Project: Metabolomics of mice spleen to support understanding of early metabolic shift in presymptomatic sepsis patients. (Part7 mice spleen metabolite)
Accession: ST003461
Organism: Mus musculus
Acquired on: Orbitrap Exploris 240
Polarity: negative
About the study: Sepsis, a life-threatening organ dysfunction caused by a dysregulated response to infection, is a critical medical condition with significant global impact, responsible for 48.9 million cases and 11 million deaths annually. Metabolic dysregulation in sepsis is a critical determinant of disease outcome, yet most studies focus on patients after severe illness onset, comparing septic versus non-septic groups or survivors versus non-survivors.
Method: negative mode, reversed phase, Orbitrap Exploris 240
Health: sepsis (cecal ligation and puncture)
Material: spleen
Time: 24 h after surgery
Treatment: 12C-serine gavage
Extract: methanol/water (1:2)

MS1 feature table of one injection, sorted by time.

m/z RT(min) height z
391.199 6.25 9.3e4 -
331.141 6.25 8.8e4 -
396.021 6.25 7.8e4 -
373.209 6.25 5.9e4 -
213.023 6.25 5.2e4 -
444.197 6.26 2.7e5 1
366.180 6.26 2.5e5 1
341.183 6.26 1.5e5 -
312.193 6.26 1.1e5 -
315.096 6.26 1.0e5 -
275.104 6.26 9.4e4 -
407.107 6.26 8.2e4 -
392.031 6.26 8.1e4 -
460.192 6.26 7.4e4 -
375.121 6.26 6.6e4 -
376.209 6.26 6.5e4 -
306.092 6.26 5.7e4 -
538.300 6.27 4.2e5 -
458.299 6.27 2.0e5 1
805.925 6.27 8.5e4 -
553.300 6.27 8.4e4 -
429.236 6.27 7.9e4 -
629.279 6.27 6.9e4 -
164.072 6.28 1.8e5 -
525.268 6.28 1.5e5 1
644.306 6.28 1.3e5 -
463.220 6.28 7.0e4 -
273.146 6.29 3.4e5 1
344.219 6.29 3.2e5 -
358.198 6.29 2.4e5 -
372.214 6.29 2.2e5 -
301.081 6.29 1.6e5 -
513.341 6.29 1.5e5 1
605.295 6.29 1.1e5 -
311.943 6.29 1.1e5 -
379.023 6.29 1.0e5 -
332.165 6.29 5.5e4 -
414.186 6.30 9.5e4 -
356.017 6.31 3.7e5 -
300.193 6.31 3.2e5 1
346.198 6.31 1.8e5 -
428.288 6.31 1.7e5 -
358.083 6.31 1.5e5 -
387.055 6.31 1.2e5 -
336.170 6.31 1.0e5 -
542.999 6.31 7.6e4 -
500.309 6.31 7.6e4 -
503.309 6.31 6.6e4 -
158.082 6.31 5.9e4 -
433.044 6.31 5.9e4 -
338.167 6.31 5.3e4 -
399.069 6.31 5.3e4 -
319.052 6.32 4.6e5 1
530.356 6.32 4.2e5 -
481.301 6.32 4.0e5 -
513.238 6.32 3.9e5 1
512.230 6.32 3.7e5 -
328.073 6.32 3.2e5 -
355.028 6.32 3.2e5 1
370.084 6.32 3.0e5 1
185.166 6.32 2.6e5 -
397.068 6.32 2.5e5 -
345.125 6.32 2.5e5 1
556.241 6.32 2.0e5 -
475.011 6.32 1.9e5 -
365.131 6.32 1.7e5 -
265.133 6.32 1.5e5 -
546.213 6.32 1.4e5 -
298.177 6.32 1.3e5 -
571.214 6.32 1.3e5 1
536.309 6.32 1.3e5 -
314.133 6.32 1.2e5 -
529.282 6.32 1.2e5 -
362.054 6.32 1.2e5 -
626.223 6.32 1.1e5 -
359.114 6.32 1.1e5 -
352.152 6.32 9.5e4 -
342.122 6.32 9.1e4 -
403.220 6.32 8.5e4 -
344.105 6.32 8.4e4 -
378.035 6.32 8.4e4 -
465.056 6.32 8.3e4 -
306.146 6.32 7.9e4 -
255.152 6.32 7.7e4 -
377.027 6.32 7.5e4 -
556.299 6.32 7.4e4 -
333.077 6.32 7.1e4 -
312.078 6.32 6.9e4 -
382.048 6.32 6.8e4 -
327.085 6.32 6.7e4 -
342.058 6.32 6.5e4 -
415.220 6.32 6.4e4 -
273.163 6.32 6.4e4 -
517.236 6.32 6.3e4 -
358.015 6.32 6.1e4 -
348.055 6.32 5.7e4 -
487.011 6.32 5.4e4 -
464.983 6.32 5.3e4 -
727.335 6.33 2.6e5 2
576.226 6.33 2.5e5 -
523.314 6.33 2.2e5 -
314.209 6.33 2.0e5 -
389.186 6.33 1.6e5 -
318.044 6.33 1.3e5 -
442.066 6.33 1.1e5 -
438.073 6.33 7.0e4 -
432.037 6.33 6.8e4 -
480.208 6.33 5.6e4 -
444.196 6.35 1.7e5 1
362.172 6.35 1.3e5 -
859.945 6.35 9.3e4 -
328.188 6.35 7.6e4 -
376.209 6.35 5.4e4 -
165.019 6.36 3.6e5 1
691.817 6.36 2.6e5 2
121.029 6.36 1.5e5 -
366.180 6.36 1.1e5 -
505.192 6.37 1.8e5 -
625.819 6.37 1.5e5 2
427.175 6.37 1.1e5 -
454.195 6.37 7.7e4 -
493.303 6.37 7.1e4 -
476.217 6.37 5.2e4 -
408.063 6.38 3.5e5 -
260.104 6.38 2.4e5 -
398.034 6.38 2.3e5 -
595.271 6.38 1.5e5 -
517.255 6.38 1.3e5 -
528.268 6.38 1.2e5 -
388.005 6.38 1.1e5 -
481.278 6.38 8.8e4 -
377.133 6.38 8.6e4 -
259.130 6.38 7.9e4 -
519.247 6.38 7.6e4 -
389.013 6.38 6.7e4 -
691.392 6.38 6.3e4 -
390.002 6.38 6.2e4 -
363.065 6.38 6.1e4 -
353.036 6.38 5.7e4 -
485.223 6.38 5.3e4 -
648.301 6.39 3.1e5 2
364.188 6.39 2.5e5 -
331.141 6.39 2.2e5 -
755.367 6.39 9.7e4 2
401.204 6.39 5.4e4 -
293.114 6.40 3.0e5 -
261.088 6.40 2.3e5 -
344.219 6.40 1.6e5 -
456.294 6.40 6.3e4 -
473.208 6.40 5.6e4 -
419.042 6.41 2.1e5 -
709.859 6.41 2.0e5 2
409.014 6.41 1.3e5 -
374.045 6.41 9.8e4 -
772.845 6.41 8.0e4 -
824.501 6.41 7.1e4 -
304.130 6.42 3.4e5 -
539.258 6.42 2.3e5 1
336.106 6.42 2.1e5 -
406.050 6.42 2.0e5 -
366.011 6.42 1.9e5 -
690.347 6.42 1.9e5 1
396.022 6.42 1.5e5 -
376.040 6.42 1.4e5 -
375.121 6.42 1.1e5 -
483.208 6.43 8.3e4 -
207.837 6.43 6.9e4 -
369.214 6.43 6.1e4 -
438.073 6.45 3.2e5 -
788.935 6.45 3.0e5 2
102.949 6.45 2.7e5 -
428.045 6.45 2.5e5 -
383.047 6.45 2.0e5 -
393.076 6.45 1.9e5 -
361.138 6.45 1.6e5 -
715.824 6.45 1.4e5 2
418.016 6.45 1.2e5 1
300.135 6.45 1.1e5 -
778.459 6.45 1.0e5 -
430.041 6.45 8.5e4 -
651.303 6.45 5.3e4 -
470.262 6.46 3.3e5 -
444.197 6.46 1.4e5 -
761.385 6.46 1.2e5 -
334.178 6.46 6.5e4 -
666.308 6.46 5.6e4 -
314.209 6.47 3.4e5 -
332.125 6.47 3.0e5 -
330.204 6.47 2.8e5 -
428.202 6.47 1.7e5 -
213.964 6.47 1.4e5 -
550.252 6.47 1.2e5 -
734.839 6.47 6.1e4 -
897.516 6.47 5.4e4 2
388.094 6.48 3.8e5 -
378.065 6.48 2.6e5 -
427.220 6.48 9.2e4 -
357.214 6.48 8.0e4 -
848.418 6.48 7.9e4 1
436.134 6.48 7.6e4 -
476.168 6.48 6.7e4 -
368.142 6.49 9.6e4 -
348.158 6.49 9.1e4 -
571.803 6.49 8.9e4 -
395.161 6.49 8.5e4 -
400.152 6.49 7.2e4 -
890.979 6.49 6.8e4 2
396.022 6.50 3.6e5 -
456.295 6.50 1.7e5 -
385.993 6.50 1.2e5 -
375.121 6.51 3.0e5 -
419.197 6.51 2.8e5 1
421.223 6.51 1.8e5 -
371.267 6.51 1.8e5 -
448.242 6.51 1.1e5 -
271.166 6.51 1.0e5 -
790.886 6.51 9.5e4 2
427.257 6.51 6.1e4 -
784.364 6.51 5.9e4 -
616.177 6.52 4.0e5 -
626.205 6.52 3.9e5 -
499.239 6.52 3.3e5 1
318.110 6.52 3.3e5 1
388.005 6.52 2.7e5 -
399.273 6.52 2.7e5 -
331.128 6.52 2.6e5 -
385.246 6.52 2.3e5 1
353.036 6.52 2.1e5 -
307.130 6.52 2.0e5 -
389.013 6.52 1.9e5 -
390.002 6.52 1.7e5 -
399.115 6.52 1.4e5 -
404.069 6.52 1.3e5 -
406.068 6.52 1.2e5 -
431.053 6.52 1.2e5 -
362.057 6.52 1.1e5 -
391.009 6.52 1.1e5 -
508.996 6.52 1.1e5 -
230.997 6.52 1.0e5 -
300.099 6.52 9.9e4 -
379.109 6.52 9.4e4 -
596.313 6.52 9.2e4 -
476.050 6.52 8.0e4 -
421.040 6.52 7.9e4 -
423.220 6.52 7.5e4 -
396.039 6.52 7.4e4 -
651.303 6.52 6.3e4 2
392.068 6.52 6.1e4 -
257.049 6.52 5.9e4 -
499.040 6.52 5.7e4 -
363.065 6.53 3.3e5 1
300.193 6.53 2.6e5 -
878.118 6.53 1.4e5 3
348.118 6.53 7.5e4 -
355.033 6.53 6.9e4 -
859.875 6.53 6.1e4 -
916.460 6.54 2.2e5 3
440.035 6.54 1.7e5 -
430.006 6.54 9.0e4 -
760.426 6.54 8.5e4 1
471.138 6.54 7.7e4 -
409.105 6.54 7.6e4 -
357.145 6.54 7.4e4 -
528.230 6.54 6.7e4 -
343.199 6.56 2.2e5 1
457.192 6.56 5.9e4 -
531.191 6.56 5.7e4 -
483.236 6.56 5.4e4 -
416.144 6.57 1.2e5 -
205.840 6.57 5.8e4 -
316.188 6.58 1.9e5 -
447.074 6.58 1.6e5 -
366.180 6.58 1.2e5 -
402.076 6.58 8.3e4 -
334.178 6.58 7.9e4 -
370.138 6.58 7.6e4 -
375.171 6.59 3.0e5 -
472.058 6.59 2.1e5 1
403.200 6.59 1.5e5 -
462.029 6.59 1.4e5 -
538.245 6.59 1.4e5 2
395.123 6.59 1.3e5 -
441.129 6.59 1.3e5 -
427.060 6.59 1.3e5 -
417.031 6.59 1.1e5 -
574.382 6.59 8.9e4 -
258.146 6.59 7.9e4 -
495.047 6.59 6.1e4 -
226.120 6.59 5.6e4 -
407.215 6.60 4.6e5 1
286.177 6.60 4.5e5 1
586.268 6.60 3.7e5 -
368.036 6.60 3.5e5 1
344.219 6.60 3.2e5 1
576.239 6.60 2.8e5 -
357.164 6.60 2.7e5 1
343.096 6.60 2.5e5 -
187.007 6.60 2.1e5 -
311.159 6.60 1.8e5 -
333.068 6.60 1.3e5 -
456.295 6.60 1.3e5 -
645.812 6.60 1.3e5 2
342.088 6.60 1.2e5 -
345.096 6.60 1.2e5 -
411.084 6.60 9.5e4 -
401.071 6.60 9.4e4 -
372.099 6.60 9.3e4 -
379.146 6.60 8.5e4 -
386.099 6.60 8.3e4 -
456.081 6.60 7.8e4 -
391.042 6.60 6.8e4 -
489.027 6.60 6.7e4 -
359.140 6.60 6.0e4 -
413.204 6.61 4.0e5 1
366.146 6.61 2.0e5 -
530.187 6.61 1.9e5 -
272.162 6.61 1.3e5 -
479.190 6.61 9.8e4 1
400.171 6.61 6.7e4 -
462.201 6.61 6.7e4 -
485.259 6.61 5.8e4 -
517.195 6.62 1.3e5 -
467.261 6.62 7.4e4 -
314.209 6.62 6.9e4 -
428.202 6.62 6.4e4 -
350.185 6.62 6.0e4 -
555.315 6.63 1.0e5 1
519.208 6.63 1.0e5 -
473.262 6.63 7.7e4 -
348.193 6.63 5.6e4 -
441.191 6.63 5.6e4 -
259.130 6.64 3.7e5 -
390.204 6.64 2.8e5 1
373.123 6.64 1.7e5 -
229.119 6.64 5.5e4 -
326.209 6.66 3.7e5 1
102.949 6.66 3.1e5 -
334.123 6.66 2.1e5 -
316.188 6.66 2.1e5 -
279.084 6.66 1.9e5 -
292.130 6.66 1.8e5 -
440.202 6.66 1.3e5 -
430.181 6.66 8.4e4 -
414.186 6.66 7.9e4 -
360.196 6.66 6.6e4 -
391.220 6.67 4.3e5 1
241.119 6.67 2.6e5 -
373.188 6.67 1.8e5 -
396.212 6.67 1.5e5 -
428.149 6.67 1.3e5 -
380.230 6.67 1.2e5 -
494.223 6.67 1.2e5 -
464.199 6.67 1.2e5 -
454.097 6.67 1.2e5 -
441.236 6.67 1.1e5 -
159.066 6.67 9.3e4 -
387.207 6.67 9.1e4 -
484.242 6.67 8.3e4 -
355.112 6.67 7.1e4 -
417.113 6.67 7.0e4 -
427.141 6.67 6.9e4 -
590.356 6.67 6.8e4 -
573.764 6.67 6.8e4 -
598.271 6.67 6.3e4 -
954.803 6.68 1.1e5 3
916.460 6.68 1.0e5 3
344.183 6.68 8.9e4 -
456.294 6.68 7.4e4 -
564.266 6.68 6.7e4 -
378.065 6.69 3.3e5 -
357.164 6.69 1.0e5 -
368.036 6.69 8.9e4 -
343.096 6.69 7.0e4 -
515.234 6.69 6.5e4 -
225.008 6.69 5.7e4 -
364.188 6.70 3.0e5 -
440.035 6.70 3.0e5 1
330.204 6.70 2.5e5 -
409.105 6.70 1.4e5 -
444.196 6.70 1.2e5 -
478.181 6.70 8.2e4 -
329.112 6.70 5.7e4 -
430.006 6.71 1.7e5 -
957.481 6.71 7.0e4 1
427.256 6.72 8.2e4 -
835.397 6.72 5.8e4 -
405.251 6.73 3.7e5 1
490.181 6.73 1.0e5 -
412.165 6.73 5.2e4 -
121.029 6.74 1.6e5 -
227.104 6.74 7.8e4 -
341.935 6.74 6.2e4 -
371.230 6.74 6.1e4 -
331.907 6.74 5.7e4 -
243.135 6.75 2.9e5 -
320.162 6.75 1.3e5 -
452.238 6.75 1.1e5 -
357.128 6.75 1.1e5 -
492.197 6.75 9.2e4 -
334.177 6.75 8.9e4 -
